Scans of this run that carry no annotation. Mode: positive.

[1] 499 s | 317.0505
302.040 [100]  303.064 [11]  168.001 [6]  304.052 [6]  201.090 [5]  229.032 [5]  99.043 [4]  299.070 [4]  131.088 [4]  171.079 [3]  173.091 [3]  81.074 [3]  127.113 [3]  147.074 [3]  161.067 [3]  257.063 [3]

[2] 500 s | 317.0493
302.042 [100]  303.051 [15]  168.001 [5]  206.096 [3]  161.097 [3]  173.100 [3]  302.200 [3]  133.105 [3]  241.117 [3]

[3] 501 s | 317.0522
302.042 [100]  303.038 [14]  213.126 [4]  304.044 [4]  227.149 [3]  304.085 [3]  159.071 [3]  169.011 [2]  228.141 [2]  168.003 [2]  199.105 [2]

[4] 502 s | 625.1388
177.054 [100]  287.051 [20]  178.057 [10]  339.098 [10]  145.025 [6]  321.096 [5]  163.123 [5]  195.078 [4]  588.073 [3]  265.165 [3]  322.106 [3]

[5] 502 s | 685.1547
347.076 [100]  177.057 [34]  348.079 [15]  339.098 [8]  325.106 [6]  349.084 [6]  145.043 [6]  313.172 [6]  273.271 [6]  225.208 [5]  340.095 [5]

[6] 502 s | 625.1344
177.055 [100]  287.054 [18]  339.105 [15]  178.057 [10]  321.094 [8]  340.112 [6]  145.027 [5]  288.057 [4]  179.060 [3]  195.063 [3]  149.072 [2]

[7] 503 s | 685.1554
347.075 [100]  177.052 [39]  348.075 [18]  321.077 [5]  309.107 [4]  339.104 [4]  178.079 [4]  337.096 [4]  348.159 [3]  529.180 [3]

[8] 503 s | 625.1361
177.054 [100]  287.057 [18]  339.104 [11]  321.094 [10]  178.057 [10]  145.030 [4]  322.102 [2]  525.247 [2]

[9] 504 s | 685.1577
347.073 [100]  177.055 [32]  348.080 [21]  339.104 [10]  349.082 [6]  178.078 [4]  137.056 [4]  145.022 [3]  338.145 [3]  454.388 [3]

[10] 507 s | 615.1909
149.097 [100]  287.056 [85]  167.105 [39]  329.158 [32]  81.069 [28]  293.134 [19]  311.151 [18]  145.051 [14]  150.098 [13]  121.099 [11]  312.159 [11]  168.110 [10]  288.059 [10]  288.097 [8]  168.140 [7]  289.057 [5]  329.050 [5]  524.626 [5]  81.032 [5]  217.761 [5]  311.285 [4]  286.966 [4]

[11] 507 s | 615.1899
149.096 [100]  287.053 [70]  167.107 [48]  329.157 [38]  311.145 [29]  81.069 [26]  293.141 [23]  150.100 [16]  288.049 [15]  168.114 [9]  288.101 [9]  121.099 [9]  312.144 [8]  139.117 [6]  237.075 [6]  330.164 [5]  293.204 [4]  226.287 [4]  121.160 [4]  315.185 [4]  93.071 [3]  317.187 [3]  145.047 [3]

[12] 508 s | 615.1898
287.055 [100]  149.095 [83]  167.107 [55]  81.069 [34]  329.158 [32]  311.147 [27]  293.139 [18]  288.055 [14]  168.108 [13]  121.101 [9]  93.068 [8]  150.101 [7]  139.116 [7]  330.162 [6]  312.151 [6]  294.162 [4]  79.053 [4]  82.071 [3]  145.045 [3]  127.038 [3]  430.237 [3]  145.075 [3]  97.034 [3]  275.182 [3]  107.087 [2]  287.181 [2]  286.961 [2]

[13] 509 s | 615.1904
287.055 [100]  149.096 [79]  167.106 [66]  311.148 [28]  329.156 [27]  81.069 [24]  293.138 [22]  288.055 [17]  150.100 [17]  312.150 [10]  168.110 [7]  121.101 [7]  145.049 [6]  294.144 [5]  330.156 [5]  139.114 [5]  93.068 [4]  169.111 [3]  140.115 [3]  237.062 [3]  173.131 [3]

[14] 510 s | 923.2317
777.195 [100]  453.116 [44]  778.198 [39]  454.114 [13]  779.217 [9]  325.094 [8]  615.177 [6]  163.039 [6]  779.298 [3]  780.192 [3]  617.162 [2]  449.107 [2]  455.130 [2]  451.086 [2]  129.050 [2]  778.477 [2]

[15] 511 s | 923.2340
777.194 [100]  453.117 [62]  778.201 [48]  325.086 [16]  779.208 [11]  454.109 [9]  163.034 [7]  923.243 [7]  453.232 [6]  454.163 [6]  779.322 [4]  615.122 [4]  616.215 [4]  451.104 [4]  777.501 [4]  616.276 [3]  776.196 [3]  601.240 [3]  775.158 [3]  164.042 [3]  326.092 [3]  615.173 [3]  776.313 [3]  778.449 [3]  568.306 [3]

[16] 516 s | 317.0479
302.041 [100]  303.046 [11]  213.103 [6]  301.032 [5]  144.056 [5]  263.173 [5]  285.026 [5]  145.136 [4]  183.035 [4]  212.131 [4]

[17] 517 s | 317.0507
302.043 [100]  303.044 [12]  274.053 [5]  301.035 [4]  171.082 [4]  303.119 [4]  167.030 [4]  187.125 [4]  133.098 [3]  304.055 [3]  227.140 [3]  209.091 [3]

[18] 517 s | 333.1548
159.079 [100]  173.097 [51]  213.127 [42]  171.077 [25]  255.138 [24]  273.143 [22]  185.093 [17]  101.061 [17]  227.141 [16]  211.111 [15]  214.130 [15]  157.065 [15]  158.074 [14]  145.066 [12]  209.125 [12]  145.095 [11]  177.083 [11]  274.151 [11]  172.085 [11]  223.107 [11]  147.081 [10]  123.097 [10]  109.099 [10]  175.071 [10]  95.086 [9]  237.126 [9]  83.048 [8]  214.093 [8]  229.126 [8]  160.082 [8]  187.110 [8]  137.056 [8]  155.088 [7]  161.094 [7]  228.148 [7]  64.923 [7]

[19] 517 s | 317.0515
302.042 [100]  303.039 [12]  301.038 [5]  274.073 [4]  195.117 [4]  171.075 [3]  273.044 [3]  257.050 [3]  274.039 [3]  204.038 [3]  299.051 [2]  242.138 [2]  203.109 [2]  199.140 [2]  304.056 [2]  159.082 [2]  185.096 [2]  241.108 [2]  153.882 [2]

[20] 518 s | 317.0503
302.042 [100]  303.044 [14]  301.030 [5]  171.086 [4]  241.126 [3]  223.116 [2]  213.124 [2]  69.071 [2]  274.051 [2]

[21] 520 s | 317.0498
302.042 [100]  303.044 [10]  223.109 [8]  159.093 [6]  274.040 [5]  173.093 [5]  211.117 [5]  239.149 [4]  241.118 [4]  195.113 [4]  225.123 [4]  259.119 [3]  299.141 [3]  177.101 [3]  251.131 [3]  121.060 [3]  237.125 [3]  275.109 [3]

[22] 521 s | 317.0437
302.044 [100]  303.050 [10]  95.085 [9]  223.108 [8]  274.047 [7]  199.116 [7]  171.081 [7]  161.099 [6]  159.075 [6]  301.039 [6]  137.092 [5]  221.131 [5]  259.131 [5]  121.074 [5]  145.100 [5]  211.107 [5]  236.126 [4]  315.119 [4]  174.098 [4]  239.185 [4]  137.016 [4]  241.119 [4]  241.160 [4]  299.148 [4]  197.101 [4]  175.118 [4]  265.171 [4]  149.100 [4]  242.154 [4]  187.115 [3]

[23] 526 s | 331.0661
316.057 [100]  317.055 [39]  161.055 [28]  227.107 [27]  159.077 [27]  137.064 [24]  239.107 [23]  175.073 [22]  269.157 [22]  81.074 [22]  185.093 [20]  237.136 [18]  242.141 [17]  197.098 [16]  195.105 [15]  288.063 [15]  198.140 [14]  171.109 [14]  145.113 [13]  173.099 [13]  213.081 [13]  69.065 [13]  158.062 [13]  314.159 [13]  101.065 [13]  243.131 [13]  255.111 [13]

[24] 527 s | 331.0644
316.060 [100]  199.103 [22]  201.085 [19]  317.066 [16]  137.058 [16]  227.106 [14]  316.122 [13]  161.060 [13]  177.083 [12]  239.097 [12]  153.020 [11]  175.079 [10]  195.076 [10]  169.119 [10]  225.131 [10]  59.049 [10]  173.116 [9]  81.066 [9]  125.098 [9]  167.060 [9]  223.128 [9]  315.203 [8]  215.138 [8]  239.183 [8]  317.116 [8]  197.100 [8]  188.111 [7]  227.014 [7]

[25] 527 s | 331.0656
316.059 [100]  201.087 [16]  317.069 [15]  239.105 [14]  288.057 [14]  207.145 [13]  175.067 [13]  225.136 [11]  185.092 [11]  199.107 [11]  173.092 [10]  161.055 [10]  159.088 [10]  209.100 [10]  257.126 [10]  284.147 [9]  316.225 [8]  177.086 [8]  211.080 [8]  227.108 [8]  242.140 [8]  229.152 [8]  137.062 [8]  149.071 [8]  240.110 [8]  241.126 [8]  223.195 [8]  243.094 [8]  69.066 [7]  176.087 [7]  215.112 [7]  289.093 [7]  186.075 [7]  83.081 [6]  189.113 [6]  198.077 [6]

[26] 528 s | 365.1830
201.091 [100]  227.103 [27]  295.169 [20]  187.074 [18]  175.074 [18]  183.079 [17]  231.106 [17]  99.041 [16]  239.105 [14]  209.098 [12]  257.122 [12]  313.175 [11]  202.093 [10]  211.116 [10]  167.112 [9]  181.099 [9]  213.088 [9]  157.065 [9]  177.054 [9]  228.109 [8]  203.106 [8]  185.096 [8]  226.097 [7]  173.100 [7]  296.173 [7]  176.080 [7]  253.123 [7]  265.160 [7]  163.069 [6]  137.058 [6]  295.266 [6]  192.113 [6]  170.111 [6]  240.095 [6]  283.175 [6]  199.108 [5]

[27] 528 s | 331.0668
316.056 [100]  215.101 [22]  201.093 [16]  175.071 [13]  239.104 [13]  137.058 [12]  317.063 [11]  227.105 [11]  187.073 [10]  295.188 [10]  109.098 [10]  189.087 [10]  288.061 [8]  183.106 [8]  159.083 [8]  221.085 [7]  163.074 [7]  231.138 [7]  199.126 [7]  195.109 [6]  304.072 [6]  313.177 [6]  69.075 [6]  145.113 [6]  171.079 [6]  231.170 [6]  305.159 [6]

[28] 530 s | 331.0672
316.055 [100]  227.101 [16]  317.065 [15]  175.077 [15]  201.091 [13]  161.052 [10]  173.096 [10]  239.104 [10]  211.075 [10]  137.059 [9]  243.182 [8]  69.079 [8]  185.150 [8]  209.103 [8]  215.101 [8]  211.112 [8]  329.058 [7]  202.093 [7]  213.085 [7]  212.085 [7]  245.153 [7]  266.121 [7]  96.046 [7]  181.098 [6]  218.107 [6]  193.101 [6]  329.147 [6]

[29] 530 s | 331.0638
316.054 [100]  317.057 [16]  239.103 [12]  226.135 [11]  201.087 [10]  227.108 [10]  225.111 [10]  229.106 [9]  236.171 [9]  179.094 [9]  318.042 [9]  202.100 [8]  71.087 [8]  240.106 [8]  183.090 [8]  209.094 [8]  269.158 [8]  95.079 [7]  242.128 [7]  161.061 [7]  173.112 [7]  177.139 [7]  181.098 [7]  197.058 [7]  93.077 [7]  159.072 [7]

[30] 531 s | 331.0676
316.057 [100]  71.049 [14]  317.054 [13]  201.089 [12]  214.089 [12]  157.063 [11]  159.067 [10]  253.126 [9]  227.124 [8]  318.092 [8]  213.091 [8]  199.111 [8]  137.071 [8]  255.148 [7]  111.073 [7]  155.112 [7]  239.111 [7]  314.175 [7]  173.107 [7]  120.097 [6]  163.068 [6]  172.072 [6]  211.109 [6]  175.080 [6]  188.082 [6]

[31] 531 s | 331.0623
316.055 [100]  317.073 [15]  175.079 [12]  137.058 [10]  109.102 [10]  288.065 [10]  189.086 [10]  201.097 [9]  239.105 [9]  195.107 [8]  159.072 [8]  211.085 [8]  185.101 [8]  209.100 [8]  215.102 [7]  157.073 [6]  303.102 [6]  229.123 [6]  255.169 [6]  173.094 [6]  225.084 [6]  183.079 [6]  202.068 [6]  129.067 [5]  225.126 [5]  199.108 [5]

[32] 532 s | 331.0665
316.057 [100]  175.072 [11]  239.108 [11]  81.068 [10]  317.069 [10]  137.056 [10]  288.059 [9]  240.100 [8]  201.087 [8]  302.143 [8]  231.095 [7]  227.152 [7]  187.075 [7]  225.129 [7]  242.978 [7]  165.069 [7]  161.062 [7]  312.193 [6]  295.214 [6]  316.220 [6]  121.097 [6]  210.097 [6]  173.093 [6]

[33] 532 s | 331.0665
316.055 [100]  317.056 [28]  189.134 [9]  187.072 [9]  239.115 [8]  213.125 [8]  227.103 [8]  185.095 [8]  293.168 [8]  288.074 [8]  158.062 [8]  288.046 [7]  137.056 [7]  209.090 [7]  173.120 [7]  317.151 [6]  115.055 [6]  196.078 [6]  189.083 [6]  161.055 [6]  213.175 [6]

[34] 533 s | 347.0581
332.055 [100]  269.026 [36]  333.056 [35]  259.133 [29]  171.079 [25]  241.131 [24]  173.116 [23]  175.071 [23]  334.057 [22]  213.077 [21]  229.085 [21]  149.054 [20]  269.100 [20]  298.039 [20]  329.062 [20]  333.126 [20]  127.110 [19]  188.091 [19]  313.198 [19]  135.081 [19]  287.134 [19]  223.114 [18]

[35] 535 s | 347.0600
332.052 [100]  333.057 [32]  314.039 [20]  287.147 [16]  333.097 [15]  125.098 [15]  260.134 [14]  288.151 [14]  259.133 [13]  286.038 [12]  301.075 [11]  225.085 [11]  229.106 [11]  316.131 [10]  81.069 [10]  91.061 [10]  184.035 [10]  199.116 [10]  69.034 [8]  270.129 [8]  159.139 [8]  183.025 [8]  204.072 [8]  317.052 [8]  163.083 [8]  255.159 [8]  318.101 [8]  241.113 [8]

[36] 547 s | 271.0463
153.017 [100]  67.055 [50]  119.049 [43]  201.182 [39]  194.086 [38]  157.063 [31]  131.082 [30]

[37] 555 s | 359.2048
159.080 [100]  213.125 [66]  173.095 [64]  346.064 [50]  171.079 [36]  225.125 [22]  71.049 [21]  109.104 [20]  185.102 [18]  328.058 [17]  201.133 [16]  211.114 [16]  123.117 [16]  127.110 [15]  300.066 [14]  197.094 [13]  175.113 [12]  172.081 [11]  281.200 [10]  299.206 [9]  198.100 [9]  160.083 [9]  243.060 [7]  214.140 [7]  227.138 [7]  161.094 [7]  174.116 [7]  223.102 [6]  199.106 [6]  81.079 [6]  329.072 [6]  138.142 [6]  145.060 [6]  226.131 [6]  174.094 [5]  147.080 [5]

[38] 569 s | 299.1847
286.047 [100]  159.078 [10]  225.126 [8]  173.094 [8]  185.095 [7]  287.052 [7]  171.085 [7]  199.113 [5]  168.004 [5]  147.082 [5]  187.116 [4]  161.096 [4]  213.123 [4]  207.111 [4]  145.065 [3]  227.145 [2]  69.068 [2]  201.130 [2]  211.110 [2]  197.092 [2]  212.126 [2]

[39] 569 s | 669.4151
317.209 [100]  299.200 [53]  281.190 [50]  225.128 [41]  243.138 [29]  318.211 [19]  301.215 [18]  109.100 [15]  255.174 [14]  173.097 [13]  300.200 [13]  319.226 [13]  283.206 [12]  282.190 [11]  257.187 [11]  159.080 [10]  261.147 [9]  244.142 [7]  226.132 [6]  269.191 [6]  227.146 [4]  147.080 [4]  199.112 [4]  161.095 [4]  302.213 [4]  174.095 [4]  127.110 [3]  189.090 [3]  272.208 [3]  175.112 [3]  271.203 [3]  211.110 [3]  239.138 [2]  241.160 [2]  171.079 [2]  245.148 [2]

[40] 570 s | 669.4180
317.209 [100]  299.199 [68]  281.187 [61]  225.127 [58]  243.137 [41]  318.214 [25]  301.215 [22]  173.097 [15]  257.187 [15]  109.100 [13]  282.190 [13]  300.201 [13]  283.204 [13]  255.175 [12]  261.145 [11]  159.081 [10]  319.228 [10]  244.139 [7]  226.132 [7]  199.112 [5]  227.141 [5]  189.091 [4]  302.223 [4]  271.201 [3]  201.127 [3]  335.220 [3]  127.111 [3]  213.125 [3]  123.116 [3]  185.097 [3]  147.080 [2]  174.112 [2]  262.151 [2]  269.189 [2]  239.135 [2]  211.107 [2]

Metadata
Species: Eremophila spuria
Acquired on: micrOTOF-Q II
Sample: setting: eremean; material: leaf extract; phylogenetic clade: h12
Title: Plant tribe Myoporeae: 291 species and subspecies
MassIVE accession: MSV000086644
